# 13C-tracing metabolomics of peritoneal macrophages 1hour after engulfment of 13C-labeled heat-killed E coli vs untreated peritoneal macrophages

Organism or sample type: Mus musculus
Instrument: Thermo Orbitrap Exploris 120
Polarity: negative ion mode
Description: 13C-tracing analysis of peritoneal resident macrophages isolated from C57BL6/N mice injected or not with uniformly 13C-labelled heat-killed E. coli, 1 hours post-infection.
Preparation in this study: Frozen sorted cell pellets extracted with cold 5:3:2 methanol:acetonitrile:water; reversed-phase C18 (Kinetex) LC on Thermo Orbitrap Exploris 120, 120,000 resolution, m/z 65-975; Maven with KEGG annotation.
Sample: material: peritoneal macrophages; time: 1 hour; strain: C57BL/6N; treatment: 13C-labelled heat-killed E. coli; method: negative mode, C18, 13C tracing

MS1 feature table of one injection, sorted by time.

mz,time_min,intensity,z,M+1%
534.355,3.71,1.4e5,-,-
868.606,3.71,1.4e5,-,-
255.124,3.71,1.3e5,-,-
275.150,3.71,1.1e5,-,-
436.283,3.71,1.0e5,-,-
593.373,3.72,8.3e5,1,49
617.482,3.72,8.1e5,1,43
687.579,3.72,7.8e5,1,52
377.086,3.72,6.1e5,-,-
425.186,3.72,5.0e5,-,-
449.294,3.72,4.9e5,-,-
375.070,3.72,4.6e5,-,-
365.164,3.72,4.5e5,-,-
341.109,3.72,4.4e5,-,-
134.047,3.72,4.1e5,-,-
579.358,3.72,3.8e5,1,46
417.341,3.72,3.6e5,-,-
459.327,3.72,3.0e5,-,-
389.326,3.72,2.9e5,-,-
866.592,3.72,2.5e5,-,-
403.289,3.72,2.1e5,-,-
547.422,3.72,2.1e5,-,-
361.278,3.72,2.1e5,-,-
843.594,3.72,2.0e5,1,82
259.155,3.72,1.8e5,-,-
269.249,3.72,1.7e5,-,-
373.187,3.72,1.7e5,-,-
431.229,3.72,1.6e5,-,-
207.106,3.72,1.6e5,-,-
205.110,3.72,1.4e5,-,-
403.325,3.72,1.4e5,-,-
361.187,3.72,1.3e5,-,-
391.197,3.72,1.3e5,-,-
597.368,3.72,1.2e5,-,-
415.234,3.72,1.2e5,-,-
97.328,3.72,1.2e5,-,-
213.186,3.72,1.1e5,-,-
459.045,3.72,1.1e5,-,-
289.166,3.72,9.9e4,-,-
401.130,3.72,3.2e5,-,-
285.083,3.72,3.1e5,-,-
411.170,3.72,2.8e5,-,-
387.115,3.72,2.1e5,-,-
329.161,3.72,1.8e5,-,-
167.997,3.72,1.8e5,-,-
566.383,3.73,1.0e5,-,-
187.098,3.73,8.3e5,-,-
382.275,3.73,5.3e5,1,34
500.279,3.73,9.9e4,-,-
343.995,3.74,3.8e5,-,-
156.991,3.74,5.7e5,-,-
146.966,3.74,4.5e5,-,-
223.020,3.74,2.3e5,-,-
230.028,3.74,2.2e5,-,-
172.958,3.74,2.1e5,-,-
174.002,3.74,1.5e5,-,-
142.975,3.74,1.4e5,-,-
161.082,3.74,1.4e5,-,-
234.976,3.74,1.2e5,-,-
119.947,3.74,9.6e4,-,-
195.906,3.75,5.5e5,-,-
272.883,3.75,3.8e5,-,-
157.087,3.75,2.5e5,-,-
192.911,3.75,2.2e5,-,-
208.935,3.75,1.3e5,-,-
601.323,3.75,1.3e5,-,-
209.004,3.75,1.0e5,-,-
136.892,3.75,7.4e5,-,-
274.879,3.75,3.6e5,-,-
243.160,3.75,2.3e5,-,-
183.103,3.75,1.2e5,-,-
277.874,3.76,5.1e5,-,-
185.118,3.76,3.2e5,-,-
242.176,3.76,2.7e5,-,-
201.893,3.76,2.3e5,-,-
176.949,3.76,1.9e5,-,-
257.176,3.76,1.7e5,-,-
343.213,3.76,1.4e5,-,-
187.134,3.76,1.3e5,-,-
162.931,3.76,1.2e5,-,-
119.035,3.76,1.2e5,-,-
118.924,3.76,6.2e5,-,-
122.970,3.76,2.1e5,-,-
271.192,3.76,1.5e5,-,-
297.153,3.76,1.2e5,-,-
265.148,3.76,9.5e4,-,-
238.912,3.77,2.9e5,-,-
161.914,3.77,2.9e5,-,-
285.207,3.77,2.5e5,-,-
354.852,3.77,2.5e5,1,24
178.945,3.77,1.8e5,-,-
103.004,3.77,1.8e5,-,-
416.814,3.77,1.7e5,1,34
180.941,3.77,1.4e5,-,-
358.843,3.77,1.3e5,1,27
240.908,3.77,1.1e5,-,-
290.903,3.77,9.7e4,-,-
213.150,3.77,5.4e5,1,14
278.870,3.77,4.1e5,-,-
311.169,3.77,2.4e5,1,24
96.976,3.77,1.9e5,-,-
236.916,3.77,1.7e5,-,-
156.997,3.77,1.2e5,-,-
299.223,3.77,1.2e5,-,-
98.972,3.77,6.3e5,-,-
227.165,3.77,1.3e5,-,-
313.239,3.77,1.2e5,-,-
132.900,3.78,3.4e5,-,-
352.856,3.78,2.6e5,1,25
157.123,3.79,8.3e5,1,7
240.871,3.79,3.0e5,-,-
346.056,3.79,2.1e5,-,-
237.871,3.79,1.8e5,-,-
234.872,3.79,1.5e5,-,-
327.254,3.79,1.4e5,-,-
325.184,3.79,1.3e5,1,23
242.873,3.79,1.2e5,-,-
135.895,3.79,8.0e5,1,7
257.176,3.79,2.3e5,-,-
238.870,3.79,2.0e5,-,-
88.988,3.79,1.8e5,-,-
239.871,3.79,1.1e5,-,-
315.254,3.80,1.9e5,-,-
159.894,3.80,1.7e5,-,-
236.870,3.80,1.1e5,-,-
171.139,3.80,6.0e5,1,10
255.197,3.80,1.7e5,-,-
195.906,3.81,9.6e5,-,-
137.892,3.81,2.7e5,-,-
339.003,3.81,1.3e5,1,20
582.378,3.82,9.8e4,-,-
554.347,3.82,1.4e5,1,35
369.301,3.82,1.0e5,-,-
118.927,3.82,2.8e5,-,-
185.155,3.82,1.7e5,-,-
132.923,3.82,1.4e5,-,-
426.022,3.82,1.0e5,-,-
196.904,3.82,9.7e4,-,-
176.895,3.83,1.3e5,-,-
269.212,3.83,1.7e5,1,18
272.883,3.85,8.2e5,-,-
192.911,3.86,4.1e5,-,-
273.883,3.86,1.8e5,1,16
199.170,3.86,2.1e5,1,15
196.910,3.86,1.2e5,-,-
118.927,3.87,3.3e5,-,-
196.895,3.90,2.7e5,-,-
296.829,3.91,1.9e5,-,-
96.970,3.91,5.7e5,-,-
96.960,3.91,3.0e5,-,-
334.798,3.91,1.8e5,-,-
218.852,3.91,1.7e5,1,18
78.959,3.91,1.2e5,-,-
196.885,3.92,1.0e5,-,-
106.041,3.92,9.7e4,-,-
316.779,3.92,3.7e5,-,-
292.837,3.92,3.1e5,1,18
342.798,3.92,1.1e5,1,21
217.854,3.93,7.8e5,-,-
296.820,3.93,1.2e5,-,-
96.970,3.93,5.9e5,-,-
340.796,3.93,2.9e5,-,-
338.795,3.93,2.1e5,-,-
272.820,3.93,1.2e5,1,22
336.796,3.94,1.1e5,-,-
236.887,3.94,1.1e5,-,-
214.859,3.94,3.8e5,-,-
337.797,3.94,2.0e5,-,-
339.796,3.94,1.3e5,-,-
317.779,3.94,1.2e5,-,-
89.024,3.95,3.2e5,-,-
136.892,3.95,9.2e5,-,-
239.078,3.96,5.2e5,-,-
256.846,3.97,5.6e5,-,-
257.846,3.97,1.4e5,-,-
96.970,4.00,4.9e5,-,-
201.906,4.00,1.3e5,-,-
136.892,4.01,7.1e5,-,-
89.024,4.01,3.1e5,-,-
157.123,4.01,2.7e5,-,-
136.892,4.03,6.4e5,-,-
89.024,4.03,3.0e5,-,-
220.914,4.03,1.8e5,-,-
118.927,4.04,2.3e5,-,-
178.903,4.04,1.0e5,-,-
195.906,4.06,8.8e5,-,-
134.895,4.07,9.6e5,-,-
286.974,4.07,1.2e5,-,-
127.001,4.07,5.9e5,-,-
246.981,4.07,2.0e5,-,-
204.971,4.07,2.0e5,-,-
99.006,4.08,3.7e5,-,-
270.942,4.08,9.6e4,-,-
181.009,4.09,1.4e5,-,-
78.919,4.10,1.0e6,-,-
117.929,4.14,6.9e5,-,-
106.041,4.14,1.8e5,1,6
83.025,4.15,4.8e5,-,-
78.919,4.15,9.9e5,-,-
96.970,4.16,3.8e5,-,-
83.025,4.17,4.8e5,-,-
156.895,4.19,1.7e5,-,-
159.894,4.20,1.8e5,-,-
78.919,4.21,9.9e5,-,-
116.930,4.21,1.1e5,-,-
83.025,4.22,5.2e5,-,-
78.919,4.27,9.8e5,-,-
80.917,4.28,1.0e6,-,-
83.025,4.28,6.9e5,-,-
117.929,4.30,5.6e5,-,-
83.025,4.31,6.9e5,-,-
195.906,4.32,5.5e5,-,-
117.929,4.33,5.4e5,-,-
127.001,4.33,4.3e5,-,-
156.895,4.35,1.5e5,-,-
109.041,4.36,1.5e5,-,-
80.917,4.36,1.0e6,-,-
159.894,4.36,1.9e5,-,-
83.025,4.37,7.1e5,-,-
97.041,4.37,1.2e5,-,-
68.014,4.40,2.1e5,-,-
121.030,4.40,9.9e4,-,-
134.895,4.41,6.4e5,-,-
117.929,4.41,5.3e5,-,-
83.025,4.43,7.3e5,-,-
80.917,4.45,1.0e6,-,-
121.030,4.46,9.6e4,-,-
117.929,4.47,5.2e5,-,-
98.025,4.47,1.7e5,-,-
75.009,4.47,1.4e5,-,-
132.923,4.48,1.3e5,-,-
78.919,4.51,1.0e6,-,-
74.025,4.52,1.1e5,-,-
121.030,4.52,1.1e5,-,-
157.123,4.54,2.5e5,-,-
83.025,4.55,6.1e5,-,-
132.923,4.55,1.5e5,-,-
147.959,4.55,1.4e5,-,-
93.021,4.56,1.2e5,-,-
98.025,4.56,1.7e5,-,-
78.919,4.57,1.0e6,-,-
117.929,4.57,4.8e5,-,-
157.123,4.59,2.4e5,-,-
121.030,4.59,1.0e5,-,-
80.917,4.59,1.0e6,-,-
78.919,4.60,9.7e5,-,-
83.025,4.61,5.8e5,-,-
98.025,4.61,1.5e5,-,-
117.929,4.62,4.9e5,-,-
80.917,4.63,1.0e6,-,-
101.024,4.63,1.3e5,-,-
157.123,4.65,2.3e5,-,-
83.025,4.68,5.8e5,-,-
121.030,4.69,1.1e5,1,16
80.917,4.69,1.0e6,-,-
80.917,4.72,9.7e5,-,-
80.917,4.74,1.0e6,-,-
78.919,4.74,9.6e5,-,-
121.030,4.76,1.1e5,-,-
83.025,4.77,5.5e5,-,-
117.929,4.78,4.7e5,-,-
98.025,4.78,1.7e5,-,-
78.919,4.80,9.8e5,-,-
117.929,4.80,4.4e5,-,-
121.030,4.80,1.0e5,-,-
157.123,4.81,2.3e5,-,-
83.025,4.81,5.2e5,-,-
80.917,4.83,1.0e6,-,-
78.919,4.83,9.6e5,-,-
117.929,4.85,4.4e5,-,-
75.009,4.85,1.6e5,-,-
159.894,4.86,1.3e5,-,-
83.025,4.88,5.6e5,-,-
134.895,4.88,4.8e5,-,-
132.923,4.89,1.7e5,-,-
78.919,4.90,9.9e5,-,-
98.025,4.90,1.8e5,-,-
157.123,4.90,2.4e5,-,-
126.905,4.91,2.0e5,-,-
83.025,4.92,5.3e5,-,-
117.929,4.94,4.4e5,-,-
80.917,4.95,1.0e6,-,-
134.895,4.97,5.5e5,-,-
83.025,4.98,5.5e5,-,-
